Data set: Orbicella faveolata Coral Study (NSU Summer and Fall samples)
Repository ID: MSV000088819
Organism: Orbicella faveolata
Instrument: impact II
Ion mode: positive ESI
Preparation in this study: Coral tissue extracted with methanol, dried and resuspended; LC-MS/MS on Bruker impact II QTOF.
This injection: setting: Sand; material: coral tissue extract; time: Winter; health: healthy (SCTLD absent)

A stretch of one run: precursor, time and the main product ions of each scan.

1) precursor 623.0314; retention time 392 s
m_z = { 187.108,269.937,289.943,331.954,351.963,393.972,413.978,415.973,455.988,475.993,477.991,540.006,558.017,623.032 };
i = { 15,13,15,23,13,52,19,19,25,25,33,78,25,100 };

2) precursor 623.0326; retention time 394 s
m_z = { 187.107,289.943,331.955,351.960,353.957,393.971,413.978,415.976,455.991,475.994,477.990,540.008,558.019,623.031 };
i = { 13,19,25,19,12,48,26,21,31,27,51,71,31,100 };

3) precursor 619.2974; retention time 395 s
m_z = { 72.081,110.071,187.108,215.104,540.009,619.296 };
i = { 19,35,100,26,43,97 };

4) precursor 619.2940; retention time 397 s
m_z = { 110.072,187.108,215.103,540.005,619.295 };
i = { 26,87,20,28,100 };

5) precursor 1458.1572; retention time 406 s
m_z = { 1452.157,1452.493,1452.829,1458.158 };
i = { 6,9,7,100 };

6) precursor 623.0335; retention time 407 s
m_z = { 269.936,289.943,331.955,351.961,393.971,413.978,415.973,455.988,475.995,477.989,540.007,558.019,623.032 };
i = { 10,19,21,18,42,32,20,28,29,46,78,27,100 };

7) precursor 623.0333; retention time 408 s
m_z = { 125.993,269.937,289.943,331.955,393.969,413.977,455.986,457.982,475.993,477.989,540.008,558.018,623.032 };
i = { 14,13,14,22,37,23,36,12,31,36,77,29,100 };

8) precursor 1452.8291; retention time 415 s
m_z = { 136.075,1437.478,1446.152,1446.489,1446.822,1447.152,1452.826 };
i = { 3,4,4,7,8,6,100 };

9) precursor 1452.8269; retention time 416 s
m_z = { 136.075,1446.490,1446.821,1447.153,1452.826 };
i = { 3,9,9,8,100 };

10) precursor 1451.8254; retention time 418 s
m_z = { 249.125,1446.485,1446.821,1447.155,1447.484,1447.828,1451.824 };
i = { 14,30,30,24,24,22,100 };

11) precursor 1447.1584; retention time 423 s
m_z = { 136.075,297.107,1441.497,1447.157 };
i = { 8,5,10,100 };

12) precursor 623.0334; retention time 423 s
m_z = { 125.993,269.938,290.926,331.954,351.963,393.972,413.978,415.973,455.988,475.994,477.991,540.006,558.018,623.031 };
i = { 15,15,12,28,23,46,26,16,31,31,52,72,26,100 };

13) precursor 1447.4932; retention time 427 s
m_z = { 120.082,136.076,249.126,277.120,297.108,1437.825,1440.820,1441.158,1441.484,1441.827,1442.155,1442.476,1447.491 };
i = { 3,4,4,2,2,3,6,6,6,5,4,3,100 };

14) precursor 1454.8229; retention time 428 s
m_z = { 136.076,1446.488,1446.823,1447.150,1447.492,1447.819,1448.491,1448.817,1451.824,1452.152,1452.492,1452.822,1453.156,1454.818 };
i = { 5,11,12,12,12,11,10,9,27,66,89,100,74,74 };

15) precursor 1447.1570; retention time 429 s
m_z = { 120.081,136.076,252.134,277.117,297.111,1438.170,1440.819,1441.151,1441.491,1441.823,1442.158,1442.490,1447.160 };
i = { 2,5,3,3,3,4,3,7,8,6,5,5,100 };

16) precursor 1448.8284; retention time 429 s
m_z = { 136.076,249.123,297.109,1441.156,1441.487,1441.831,1442.159,1446.149,1446.492,1446.825,1447.160,1448.826 };
i = { 7,4,5,9,6,6,5,4,33,71,100,25 };

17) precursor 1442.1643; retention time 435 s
m_z = { 120.081,136.076,1435.831,1436.154,1436.497,1442.164 };
i = { 4,9,7,8,8,100 };

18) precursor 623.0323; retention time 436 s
m_z = { 125.992,289.944,331.953,333.950,351.959,393.971,413.977,415.973,455.988,475.994,477.990,540.007,558.016,623.029 };
i = { 11,16,32,13,18,42,27,23,26,28,43,71,31,100 };

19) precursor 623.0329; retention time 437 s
m_z = { 290.927,331.954,351.960,393.970,413.977,415.971,455.987,475.993,477.990,540.006,558.016,623.031 };
i = { 13,21,15,50,20,13,27,40,46,81,32,100 };

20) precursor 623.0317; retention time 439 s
m_z = { 125.992,269.937,331.952,351.961,373.964,393.971,413.976,415.974,455.987,475.994,477.991,540.006,558.018,623.030 };
i = { 12,13,28,15,11,44,22,22,27,29,36,70,23,100 };

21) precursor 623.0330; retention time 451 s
m_z = { 125.992,289.944,331.954,393.970,413.978,415.974,455.990,475.994,477.989,540.005,558.019,623.032 };
i = { 12,13,18,29,22,18,27,29,39,71,24,100 };

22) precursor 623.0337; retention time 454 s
m_z = { 289.944,331.954,393.970,413.976,415.973,455.988,475.993,477.989,540.007,558.016,623.032 };
i = { 16,20,38,23,16,25,29,39,67,29,100 };

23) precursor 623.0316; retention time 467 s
m_z = { 125.992,269.936,289.944,331.955,393.971,413.978,415.974,455.990,475.996,477.990,540.006,558.016,623.033 };
i = { 18,12,18,21,37,24,14,27,30,38,71,35,100 };

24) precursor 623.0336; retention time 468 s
m_z = { 289.944,290.928,331.957,351.960,353.956,393.971,413.979,415.973,455.988,475.993,477.990,540.007,558.014,623.031 };
i = { 18,14,26,21,14,33,22,21,33,32,43,72,29,100 };

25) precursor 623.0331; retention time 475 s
m_z = { 125.992,289.945,331.956,351.959,393.971,413.976,415.973,455.987,475.994,477.991,540.006,558.016,623.032 };
i = { 14,20,22,19,34,30,15,22,31,38,80,28,100 };

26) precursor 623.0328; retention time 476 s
m_z = { 125.991,290.926,331.953,351.962,393.969,413.976,415.973,455.986,475.996,477.989,540.006,558.016,623.031 };
i = { 14,14,20,11,36,22,17,22,20,33,61,23,100 };

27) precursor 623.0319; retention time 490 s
m_z = { 269.938,331.955,333.948,351.959,393.972,413.977,415.975,455.989,475.995,477.990,540.006,558.015,623.030 };
i = { 11,20,13,13,37,20,15,30,27,45,74,24,100 };

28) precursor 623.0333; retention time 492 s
m_z = { 269.937,287.949,289.942,331.952,351.960,393.971,413.977,415.975,455.988,475.995,477.988,540.007,558.018,623.030 };
i = { 15,12,13,19,16,42,27,20,21,26,40,71,26,100 };

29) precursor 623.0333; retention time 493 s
m_z = { 331.954,351.961,393.970,413.978,415.973,455.988,475.996,477.989,540.006,558.017,623.031 };
i = { 25,19,33,19,19,26,28,34,70,19,100 };

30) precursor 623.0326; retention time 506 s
m_z = { 269.938,289.944,331.955,351.960,393.971,413.976,415.971,455.989,475.995,477.991,540.007,558.020,623.032 };
i = { 13,15,32,24,29,29,16,31,32,33,67,30,100 };

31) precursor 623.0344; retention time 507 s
m_z = { 125.991,186.964,289.944,331.954,351.963,393.971,413.978,415.972,455.987,475.993,477.992,540.008,558.016,623.032 };
i = { 14,12,12,22,22,32,25,24,27,26,42,67,29,100 };

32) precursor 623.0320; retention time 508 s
m_z = { 289.945,331.955,351.959,393.972,413.978,415.974,455.988,475.994,477.987,540.007,558.018,623.030 };
i = { 17,27,17,32,19,21,30,27,40,77,27,100 };

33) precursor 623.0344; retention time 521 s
m_z = { 269.938,289.941,331.952,351.959,393.971,413.977,415.972,455.988,475.993,477.988,540.006,558.018,623.030 };
i = { 13,17,27,13,34,30,24,25,34,39,83,30,100 };

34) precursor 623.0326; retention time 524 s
m_z = { 289.945,331.955,351.960,393.971,413.976,415.974,455.989,475.994,477.996,540.006,558.020,623.032 };
i = { 18,21,17,41,23,22,24,30,30,71,31,100 };

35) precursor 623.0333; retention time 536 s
m_z = { 125.992,331.954,351.960,393.970,413.977,415.973,455.987,475.993,477.989,540.006,558.016,623.029 };
i = { 12,28,20,41,27,22,32,27,45,72,22,100 };

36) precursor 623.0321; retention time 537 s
m_z = { 125.991,269.938,289.944,331.953,351.961,393.972,413.976,415.973,455.988,475.996,477.991,540.005,558.016,623.030 };
i = { 10,12,12,22,18,37,27,13,20,30,37,79,24,100 };

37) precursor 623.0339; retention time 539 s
m_z = { 269.938,331.954,393.972,413.976,415.973,455.987,475.992,477.989,540.006,541.010,558.018,623.030 };
i = { 13,16,41,19,16,20,27,36,72,13,31,100 };

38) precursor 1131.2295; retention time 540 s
m_z = { 169.097,226.119,227.104,277.120,380.182,432.187,664.827,1047.477,1131.231 };
i = { 5,9,7,8,16,7,7,8,100 };

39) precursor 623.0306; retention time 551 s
m_z = { 269.937,289.944,331.955,351.961,393.971,413.976,415.972,455.987,475.995,477.989,540.006,558.017,623.031 };
i = { 15,19,17,15,48,20,22,22,32,51,70,30,100 };

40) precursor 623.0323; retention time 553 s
m_z = { 125.992,269.936,289.943,331.953,351.960,393.972,413.977,415.973,455.988,475.995,477.990,540.006,558.015,623.030 };
i = { 12,16,15,27,18,38,23,16,24,32,39,79,25,100 };

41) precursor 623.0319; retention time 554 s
m_z = { 289.943,291.939,331.954,351.960,393.971,413.979,415.975,455.987,475.996,477.990,540.006,558.018,623.030 };
i = { 17,14,26,16,42,26,23,31,27,38,64,29,100 };

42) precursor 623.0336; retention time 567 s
m_z = { 125.991,269.938,289.944,331.955,351.960,393.971,413.975,415.971,455.986,475.994,477.989,540.007,558.017,623.030 };
i = { 11,11,20,21,17,28,23,16,28,25,33,68,20,100 };

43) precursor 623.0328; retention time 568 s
m_z = { 269.937,289.944,331.956,351.962,393.971,413.976,415.971,455.987,475.994,477.991,540.006,558.015,623.031 };
i = { 16,19,19,16,39,27,24,24,24,36,73,27,100 };

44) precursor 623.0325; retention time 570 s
m_z = { 269.936,289.944,290.926,331.952,351.958,393.971,413.979,415.972,455.987,475.991,477.989,540.006,558.016,623.029 };
i = { 14,19,12,20,15,27,16,19,22,21,37,63,22,100 };

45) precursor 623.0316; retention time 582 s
m_z = { 269.938,289.944,290.927,331.953,351.961,393.969,413.978,415.970,455.988,475.992,477.990,540.006,558.018,623.030 };
i = { 13,15,10,21,14,31,19,18,20,25,31,71,29,100 };

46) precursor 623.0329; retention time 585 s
m_z = { 290.927,329.959,331.954,351.959,393.972,413.979,415.973,455.990,475.993,477.992,540.006,558.020,623.031 };
i = { 11,14,24,21,41,26,21,23,23,44,68,20,100 };

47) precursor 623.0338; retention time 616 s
m_z = { 331.953,351.960,393.972,413.976,415.974,455.989,475.990,477.992,540.008,558.017,623.031 };
i = { 22,25,49,27,20,29,34,40,75,32,100 };

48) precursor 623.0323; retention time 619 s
m_z = { 125.992,289.942,331.953,351.960,393.970,398.241,413.976,415.973,455.989,475.994,477.989,540.006,558.016,623.029 };
i = { 14,21,29,18,43,15,29,20,24,40,42,78,27,100 };

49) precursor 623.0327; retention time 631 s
m_z = { 125.992,269.937,331.956,393.971,398.240,413.979,415.974,455.987,475.992,477.989,540.006,558.016,623.031 };
i = { 11,15,26,33,16,26,18,24,35,42,86,32,100 };

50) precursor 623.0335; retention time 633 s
m_z = { 125.991,289.944,331.955,351.961,393.972,398.243,413.979,415.974,455.989,475.995,477.990,540.006,558.020,623.032 };
i = { 15,23,28,18,38,17,26,26,30,28,43,79,26,100 };

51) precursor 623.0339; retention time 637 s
m_z = { 125.991,289.945,291.941,331.954,351.959,393.972,413.978,415.972,455.988,475.996,477.990,540.008,558.018,623.032 };
i = { 12,18,15,28,16,42,26,20,24,30,45,67,28,100 };

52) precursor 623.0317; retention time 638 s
m_z = { 125.992,274.932,289.943,331.954,351.962,393.972,413.978,415.974,455.987,475.995,477.991,540.008,558.013,623.032 };
i = { 11,11,15,21,14,42,19,19,21,37,38,67,25,100 };

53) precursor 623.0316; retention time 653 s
m_z = { 269.936,289.944,290.926,331.955,351.961,393.969,413.976,455.987,475.994,477.989,540.007,558.017,623.029 };
i = { 11,17,15,22,19,38,19,33,30,35,83,23,100 };

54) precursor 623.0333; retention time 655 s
m_z = { 269.939,289.944,329.957,331.954,351.959,393.972,413.977,415.972,455.989,475.995,477.988,540.008,558.018,623.033 };
i = { 14,16,14,25,17,32,31,15,24,30,44,69,29,100 };

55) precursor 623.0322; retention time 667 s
m_z = { 269.936,289.942,331.955,393.970,413.976,415.974,455.988,475.996,477.991,540.006,558.019,623.032 };
i = { 12,20,30,37,19,16,27,30,34,64,24,100 };

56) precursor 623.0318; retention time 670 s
m_z = { 289.944,331.953,351.961,393.970,413.978,415.972,455.989,475.993,477.990,540.005,558.016,623.031 };
i = { 17,31,17,52,26,22,21,42,48,77,36,100 };

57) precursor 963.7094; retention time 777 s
m_z = { 86.097,104.107,105.111,184.073,482.360,483.363,484.368,963.709 };
i = { 2,98,5,8,100,26,3,63 };

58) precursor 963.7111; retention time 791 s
m_z = { 104.107,105.110,184.073,482.360,483.363,484.366,963.709 };
i = { 89,5,8,100,26,4,54 };

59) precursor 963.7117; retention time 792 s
m_z = { 86.097,104.107,105.111,184.073,482.360,483.363,484.367,963.709 };
i = { 3,98,5,9,100,26,3,59 };

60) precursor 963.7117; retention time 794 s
m_z = { 104.107,105.110,184.073,482.360,483.364,484.367,963.710 };
i = { 88,5,7,100,27,4,60 };
